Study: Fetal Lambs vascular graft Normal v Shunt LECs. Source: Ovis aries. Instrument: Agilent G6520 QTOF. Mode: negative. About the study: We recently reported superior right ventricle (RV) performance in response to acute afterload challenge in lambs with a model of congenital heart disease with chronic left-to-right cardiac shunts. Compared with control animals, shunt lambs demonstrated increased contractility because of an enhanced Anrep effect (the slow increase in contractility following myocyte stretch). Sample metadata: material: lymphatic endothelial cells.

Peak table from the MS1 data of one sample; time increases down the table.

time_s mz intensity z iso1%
145 460.915 1.1e3 - -
145 269.035 1.0e3 - -
145 303.992 9.7e2 - -
146 458.930 1.3e3 - -
146 138.942 1.2e3 - -
146 436.877 1.2e3 - -
146 1006.028 1.2e3 - -
146 466.892 1.0e3 - -
147 520.934 9.0e2 - -
147 338.970 8.3e2 - -
147 294.908 8.1e2 - -
148 176.929 1.4e3 - -
148 438.860 1.4e3 - -
148 187.096 1.1e3 - -
148 181.006 1.1e3 - -
148 159.013 8.8e2 - -
149 256.900 1.1e3 - -
149 253.020 9.9e2 - -
149 291.967 9.4e2 - -
149 285.031 8.9e2 - -
149 426.921 8.4e2 - -
150 373.257 9.8e2 - -
151 288.974 1.4e3 - -
151 444.926 1.3e3 - -
151 462.909 1.3e3 - -
151 504.952 1.2e3 - -
151 252.902 9.8e2 - -
151 336.980 9.6e2 - -
152 363.010 1.4e3 - -
152 418.890 1.3e3 - -
152 365.007 1.1e3 - -
152 518.949 9.3e2 - -
152 581.957 8.7e2 - -
152 223.132 8.7e2 - -
153 458.922 1.2e3 - -
153 177.043 1.0e3 - -
153 215.039 9.9e2 - -
153 500.947 9.7e2 - -
153 301.994 9.6e2 - -
153 335.220 8.5e2 - -
153 173.078 8.1e2 - -
154 229.949 1.5e3 - -
154 326.189 1.4e3 - -
154 416.891 1.4e3 - -
154 232.928 1.1e3 - -
154 228.950 1.0e3 - -
154 394.846 8.9e2 - -
155 494.926 1.4e3 - -
155 299.254 1.2e3 - -
155 313.232 1.1e3 - -
155 110.977 1.1e3 - -
155 226.953 1.1e3 - -
155 295.057 1.1e3 - -
155 214.933 9.8e2 - -
155 357.258 9.6e2 - -
155 827.989 9.4e2 - -
155 166.023 8.3e2 - -
156 691.974 1.5e3 - -
156 129.053 1.1e3 - -
156 755.983 9.7e2 - -
156 265.922 9.5e2 - -
156 253.215 9.0e2 - -
156 230.952 8.7e2 - -
156 1022.058 8.4e2 - -
157 418.893 1.5e3 - -
157 1017.986 1.5e3 - -
157 307.200 1.1e3 - -
157 440.937 1.1e3 - -
157 396.221 1.0e3 - -
158 430.913 1.5e3 - -
158 232.925 1.4e3 - -
158 160.915 1.3e3 - -
158 292.204 1.2e3 - -
158 490.935 1.1e3 - -
158 504.948 1.1e3 - -
158 317.080 1.0e3 - -
158 155.066 9.7e2 - -
159 420.890 1.5e3 - -
159 122.041 1.4e3 - -
159 492.930 1.3e3 - -
159 299.198 1.3e3 - -
159 241.217 1.3e3 - -
159 1036.068 1.3e3 - -
159 422.878 1.2e3 - -
159 999.923 1.1e3 - -
159 476.917 1.1e3 - -
159 1042.034 1.0e3 - -
159 857.978 9.9e2 - -
159 1186.149 9.7e2 - -
159 419.886 9.4e2 - -
159 506.941 8.1e2 - -
159 423.881 8.0e2 - -
159 1024.019 8.0e2 - -
160 203.905 1.5e3 - -
160 288.972 1.5e3 - -
160 301.217 1.5e3 - -
160 335.225 1.3e3 - -
160 289.970 1.3e3 - -
160 1006.019 1.3e3 - -
160 783.003 1.1e3 - -
160 290.973 1.1e3 - -
160 125.097 9.7e2 - -
160 303.987 9.5e2 - -
160 392.846 9.5e2 - -
160 263.930 8.8e2 - -
160 421.215 8.3e2 - -
160 222.924 8.0e2 - -
161 205.901 1.6e3 - -
161 321.213 1.5e3 - -
161 158.918 1.3e3 - -
161 1058.039 1.3e3 - -
161 478.915 1.2e3 - -
161 343.245 1.2e3 - -
161 280.050 1.2e3 - -
161 211.131 1.1e3 - -
161 442.931 1.1e3 - -
161 502.955 1.1e3 - -
161 446.915 9.8e2 - -
161 91.034 9.7e2 - -
161 496.913 9.4e2 - -
161 1001.916 9.1e2 - -
161 896.017 9.0e2 - -
161 1010.026 8.8e2 - -
161 185.115 8.8e2 - -
161 127.001 8.1e2 - -
162 468.896 1.5e3 - -
162 174.954 1.3e3 - -
162 262.930 1.2e3 - -
162 338.967 1.1e3 - -
162 470.894 1.0e3 - -
162 213.184 8.7e2 - -
163 412.854 1.3e3 - -
163 396.216 8.9e2 - -
164 202.028 1.6e3 - -
164 844.947 1.6e3 - -
164 444.939 1.1e3 - -
165 744.954 1.6e3 - -
165 544.970 1.3e3 - -
165 269.246 1.2e3 - -
166 544.963 1.2e3 - -
166 644.961 1.0e3 - -
167 694.956 1.4e3 - -
167 323.009 1.3e3 - -
167 440.850 1.0e3 - -
167 196.879 9.7e2 - -
167 404.984 8.2e2 - -
168 352.847 1.0e3 - -
168 342.957 9.1e2 - -
169 230.983 1.1e3 - -
169 285.105 1.1e3 - -
170 546.966 8.6e2 - -
170 482.946 8.4e2 - -
171 164.999 1.2e3 - -
171 470.887 1.1e3 - -
171 293.185 1.0e3 - -
171 424.835 9.6e2 - -
172 484.940 1.1e3 - -
172 173.957 1.0e3 - -
172 807.982 9.4e2 - -
173 161.002 1.0e3 - -
174 249.152 8.3e2 - -
175 280.988 1.4e3 - -
175 494.960 1.2e3 - -
175 156.949 8.5e2 - -
175 402.978 8.3e2 - -
176 430.969 9.7e2 - -
176 241.972 9.5e2 - -
177 380.976 8.5e2 - -
177 194.989 8.5e2 - -
178 249.974 1.4e3 - -
178 180.996 1.1e3 - -
178 414.833 8.7e2 - -
178 250.015 8.4e2 - -
179 420.870 1.1e3 - -
179 894.936 8.3e2 - -
180 309.004 8.9e2 - -
180 394.974 8.1e2 - -
181 174.953 9.5e2 - -
181 352.853 8.5e2 - -
181 496.888 8.0e2 - -
182 160.999 1.2e3 - -
182 434.876 1.1e3 - -
182 256.897 1.0e3 - -
182 794.952 8.4e2 - -
183 216.926 1.6e3 - -
183 285.100 1.4e3 - -
183 1176.235 9.7e2 - -
183 330.981 9.6e2 - -
184 293.183 1.4e3 - -
184 173.960 9.0e2 - -
184 468.903 8.6e2 - -
184 498.881 8.4e2 - -
184 297.149 8.3e2 - -
185 230.986 1.4e3 - -
185 255.087 1.2e3 - -
185 241.219 1.2e3 - -
185 794.940 9.0e2 - -
185 152.038 8.2e2 - -
186 280.983 1.3e3 - -
186 881.024 1.3e3 - -
186 232.925 1.1e3 - -
187 209.066 1.4e3 - -
187 406.863 1.2e3 - -
187 486.946 9.2e2 - -
187 352.847 8.9e2 - -
188 208.071 1.5e3 - -
188 342.961 1.0e3 - -
188 286.972 8.7e2 - -
188 172.831 8.5e2 - -
189 186.968 1.2e3 - -
189 422.850 8.5e2 - -
190 323.005 1.3e3 - -
190 138.019 1.1e3 - -
191 438.856 1.4e3 - -
192 177.040 8.5e2 - -
193 192.886 1.4e3 - -
193 434.886 1.0e3 - -
194 445.198 1.1e3 - -
194 235.180 1.1e3 - -
195 291.197 1.6e3 - -
195 285.100 1.6e3 - -
195 323.010 1.3e3 - -
195 269.245 1.1e3 - -
195 295.232 9.5e2 - -
195 143.022 8.0e2 - -
196 391.012 9.1e2 - -
196 156.951 8.2e2 - -
197 203.019 1.3e3 - -
197 412.845 1.2e3 - -
197 165.001 1.1e3 - -
197 365.018 9.5e2 - -
197 344.972 8.8e2 - -
197 303.992 8.2e2 - -
198 194.937 1.6e3 - -
198 335.224 9.3e2 - -
198 262.928 8.2e2 - -
200 121.032 1.5e3 - -
200 436.864 1.4e3 - -
200 402.979 8.2e2 - -
201 321.211 1.4e3 - -
201 439.268 1.0e3 - -
201 465.299 8.6e2 - -
202 170.832 1.2e3 - -
202 171.102 1.1e3 - -
202 465.307 1.1e3 - -
202 188.938 9.9e2 - -
202 445.185 9.7e2 - -
202 249.152 8.9e2 - -
202 1161.971 8.3e2 - -
203 208.070 1.5e3 - -
203 137.035 8.4e2 - -
203 727.991 8.1e2 - -
204 194.984 1.0e3 - -
205 323.005 1.3e3 - -
205 295.229 1.1e3 - -
205 174.953 8.9e2 - -
206 176.984 9.2e2 - -
206 209.005 8.5e2 - -
207 337.206 1.5e3 - -
207 121.035 1.4e3 - -
207 156.949 1.0e3 - -
207 432.896 8.1e2 - -
207 335.219 8.0e2 - -
208 422.849 8.6e2 - -
208 189.003 8.5e2 - -
208 441.240 8.0e2 - -
210 367.215 9.4e2 - -
210 223.022 9.4e2 - -
211 232.925 1.3e3 - -
211 186.967 1.1e3 - -
211 177.043 9.5e2 - -
211 350.845 8.6e2 - -
211 176.988 8.5e2 - -
212 440.858 1.0e3 - -
212 365.021 9.0e2 - -
212 222.026 8.3e2 - -
213 252.902 1.3e3 - -
213 412.848 1.2e3 - -
213 295.226 9.9e2 - -
213 470.896 8.2e2 - -
214 130.992 1.4e3 - -
214 482.939 1.1e3 - -
214 309.177 1.0e3 - -
214 444.950 9.8e2 - -
214 194.989 8.6e2 - -
214 397.225 8.4e2 - -
215 182.966 1.3e3 - -
215 241.974 8.6e2 - -
216 194.935 1.4e3 - -
216 209.069 1.1e3 - -
216 136.872 9.2e2 - -
216 156.952 9.0e2 - -
217 241.216 1.3e3 - -
217 445.191 1.1e3 - -
217 391.010 1.1e3 - -
217 424.838 1.0e3 - -
217 262.930 9.6e2 - -
217 434.879 9.5e2 - -
217 546.960 8.1e2 - -
218 330.984 1.0e3 - -
218 381.372 9.8e2 - -
218 468.902 8.2e2 - -
219 367.357 1.4e3 - -
220 121.033 1.6e3 - -
220 283.065 1.2e3 - -
220 249.151 9.9e2 - -
220 353.340 8.8e2 - -
220 266.148 8.1e2 - -
222 844.945 9.1e2 - -
222 402.979 8.2e2 - -
223 201.112 1.5e3 - -
223 436.861 1.3e3 - -
224 202.027 1.3e3 - -
224 220.923 9.0e2 - -
225 325.310 9.1e2 - -
225 269.245 8.0e2 - -
226 312.170 1.3e3 - -
227 908.053 1.2e3 - -
227 1006.026 8.2e2 - -
228 438.854 1.3e3 - -
228 218.925 1.2e3 - -
228 412.844 1.1e3 - -
228 241.972 9.7e2 - -
229 1042.031 8.3e2 - -
230 194.885 1.6e3 - -
230 958.972 1.4e3 - -
230 432.898 8.5e2 - -
231 202.033 1.0e3 - -
231 325.306 1.0e3 - -
231 174.957 9.4e2 - -
232 285.099 1.3e3 - -
232 286.974 9.9e2 - -
232 402.976 9.8e2 - -
233 278.944 1.3e3 - -
233 418.884 9.5e2 - -
234 293.186 1.3e3 - -
234 177.039 9.3e2 - -
234 352.849 8.5e2 - -
234 188.946 8.4e2 - -
235 208.068 1.5e3 - -
235 209.064 1.5e3 - -
235 412.848 1.3e3 1 27
235 176.984 1.0e3 - -
235 406.861 1.0e3 - -
235 424.843 9.1e2 - -
236 406.865 8.5e2 - -
236 363.009 8.1e2 - -
237 882.998 1.3e3 1 29
237 498.878 8.0e2 - -
238 161.004 8.5e2 - -
240 209.068 1.6e3 - -
240 866.999 1.2e3 - -
240 984.999 1.0e3 - -
240 181.007 1.0e3 - -
241 202.028 1.2e3 - -
241 391.015 9.4e2 - -
242 202.989 1.6e3 - -
242 280.983 1.4e3 - -
242 218.928 1.1e3 - -
242 422.845 9.9e2 - -
242 173.958 8.3e2 - -
243 203.020 1.3e3 - -
243 352.854 8.9e2 - -
243 694.957 8.1e2 - -
244 351.242 1.4e3 - -
244 278.943 1.3e3 - -
244 438.857 1.2e3 - -
244 218.922 1.1e3 - -
245 391.008 8.4e2 - -
246 196.875 1.3e3 - -
246 137.038 9.0e2 - -
246 341.102 8.0e2 - -
247 323.009 1.4e3 - -
247 367.243 1.3e3 - -
247 484.942 1.0e3 - -
247 365.023 9.2e2 - -
247 286.971 8.6e2 - -
247 286.273 8.6e2 - -
247 466.899 8.4e2 - -
247 457.238 8.0e2 - -
248 185.154 9.7e2 - -
249 196.879 8.5e2 - -
250 380.253 1.5e3 - -
250 222.028 1.1e3 - -
250 202.032 1.0e3 - -
251 201.113 1.6e3 - -
251 256.899 1.1e3 - -
251 223.023 8.4e2 - -
251 250.148 8.0e2 - -
252 242.076 1.2e3 - -
252 367.248 9.9e2 - -
252 174.958 8.4e2 - -
253 544.964 1.1e3 - -
253 412.842 1.0e3 - -
253 188.943 8.1e2 - -
254 436.864 1.1e3 - -
254 424.839 9.1e2 - -
255 138.019 1.2e3 - -
255 855.972 9.9e2 - -
255 401.235 9.4e2 - -
